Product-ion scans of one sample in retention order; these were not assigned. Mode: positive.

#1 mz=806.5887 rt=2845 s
TOP:
184.073
MID:
185.083, 804.569
LOW:
150.130, 601.527, 186.076, 224.964, 774.519, 623.503, 146.979, 774.448

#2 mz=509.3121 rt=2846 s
TOP:
459.418, 506.860, 506.303

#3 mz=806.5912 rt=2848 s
TOP:
184.074
MID:
185.077, 774.459, 601.513, 146.982, 780.548, 150.124, 186.077, 142.051, 309.266
LOW:
803.666, 804.578, 621.465, 624.521

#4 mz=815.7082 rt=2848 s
TOP:
184.074
HIGH:
813.687
MID:
150.128, 811.594, 813.792, 812.614, 155.813, 185.075, 151.123, 812.943, 125.000, 783.558, 813.479
LOW:
780.537

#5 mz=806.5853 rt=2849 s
TOP:
184.073
MID:
185.081, 774.959, 146.981, 782.592, 124.997, 183.929, 780.560
LOW:
775.474, 150.130, 774.478, 804.564, 601.532, 623.512

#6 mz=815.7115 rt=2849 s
TOP:
184.073
HIGH:
813.682, 150.125
MID:
812.614, 811.613, 812.572, 185.080, 571.474, 158.981, 151.126, 186.076, 146.979, 125.000

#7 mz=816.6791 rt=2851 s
TOP:
184.071
HIGH:
813.664
MID:
814.663, 185.078, 150.127, 186.077, 816.686, 812.619, 453.268, 239.169, 134.136, 813.537

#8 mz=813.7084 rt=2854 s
TOP:
184.073
HIGH:
150.129
MID:
811.598, 810.609, 185.079, 151.139, 810.989, 809.575, 809.632, 755.181, 175.097, 146.986
LOW:
743.475, 125.004

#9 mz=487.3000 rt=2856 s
TOP:
255.218, 240.912, 485.301

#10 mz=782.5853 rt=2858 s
TOP:
184.073
HIGH:
146.982
MID:
780.566, 599.498, 185.077, 577.519, 467.250, 600.488, 598.480, 578.502, 597.495, 721.491
LOW:
723.492, 104.109

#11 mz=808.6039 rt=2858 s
TOP:
184.074
MID:
806.566, 124.995, 185.080, 186.080, 601.513, 150.126
LOW:
623.484, 774.942, 125.020, 125.855, 166.063, 146.975, 104.107

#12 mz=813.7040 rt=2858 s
TOP:
184.074
HIGH:
811.612, 150.125, 125.003, 810.594
MID:
185.077, 112.983, 147.010, 86.885, 123.127, 784.557, 186.084, 151.134, 146.988

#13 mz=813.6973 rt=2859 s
TOP:
184.074
HIGH:
813.687, 810.593, 150.124
MID:
811.607, 185.076, 151.132, 809.589, 812.020, 151.149, 135.106, 186.077
LOW:
124.995, 146.980

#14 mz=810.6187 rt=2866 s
TOP:
184.073
MID:
808.588, 150.127, 185.077, 146.981, 807.558
LOW:
577.514

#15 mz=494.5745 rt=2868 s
TOP:
492.295, 322.864, 342.837, 342.878, 400.845, 492.363
HIGH:
270.310

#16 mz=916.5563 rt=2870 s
TOP:
780.547, 782.572
HIGH:
916.567, 781.550, 311.296, 599.495, 721.461, 723.496

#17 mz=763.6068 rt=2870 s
TOP:
184.074
HIGH:
760.581, 761.588
MID:
185.076, 759.573, 125.000, 186.079, 760.726
LOW:
761.472, 760.797, 730.924, 104.108, 504.350, 761.870

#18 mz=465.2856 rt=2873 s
TOP:
463.295, 294.316, 312.326

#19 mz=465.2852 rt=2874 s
TOP:
463.305, 294.320, 255.231
HIGH:
463.357, 448.339

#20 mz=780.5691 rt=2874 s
TOP:
146.981, 184.074, 599.496
HIGH:
597.484, 575.504, 577.516, 721.474, 576.479
MID:
502.324, 600.495, 96.087, 609.748, 723.466, 598.506

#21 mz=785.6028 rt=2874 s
TOP:
184.074, 782.553
HIGH:
783.575, 146.982
MID:
781.572, 185.077, 578.509, 753.456, 781.537, 599.491, 599.585, 782.703, 70.980, 595.644

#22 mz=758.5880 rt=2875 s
TOP:
184.074
MID:
185.077
LOW:
124.998

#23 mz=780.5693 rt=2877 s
TOP:
146.981, 184.073
HIGH:
597.486, 575.510, 721.486, 598.484, 599.505, 577.534, 578.508, 239.235, 723.485
MID:
722.459, 576.491, 465.248

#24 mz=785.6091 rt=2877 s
TOP:
184.073
HIGH:
782.563, 146.979, 783.571, 752.951, 185.073
MID:
781.566, 578.512, 600.484, 494.563, 599.487, 577.519, 724.513, 764.694

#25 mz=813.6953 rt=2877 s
TOP:
184.075
HIGH:
150.128, 810.583
MID:
185.080, 811.595, 813.690, 781.549, 780.531, 150.024, 151.141, 221.158, 812.127, 760.589, 809.534

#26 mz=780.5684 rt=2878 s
TOP:
146.982, 184.074
HIGH:
597.484, 239.248
MID:
599.507, 722.473, 575.497, 576.512, 577.517, 121.103, 441.223, 598.491, 578.522, 721.480

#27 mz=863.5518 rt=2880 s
TOP:
369.212, 860.574, 184.074, 796.529

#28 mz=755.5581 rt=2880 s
TOP:
184.074
MID:
752.953, 752.453
LOW:
146.982, 185.078, 125.002

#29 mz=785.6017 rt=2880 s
TOP:
184.073
HIGH:
782.566, 781.551, 146.983, 783.553
MID:
600.510, 599.507, 780.553, 122.094, 577.525, 752.943, 399.097, 578.532, 496.335

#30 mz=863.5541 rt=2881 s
TOP:
146.981, 844.679, 861.064

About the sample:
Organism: Homo sapiens
Mass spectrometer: maXis
Study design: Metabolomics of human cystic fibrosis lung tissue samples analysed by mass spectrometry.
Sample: method: maXis instrument; material: lung tissue; clinical group: cystic fibrosis
Study: CysticFibrosis LungTissue
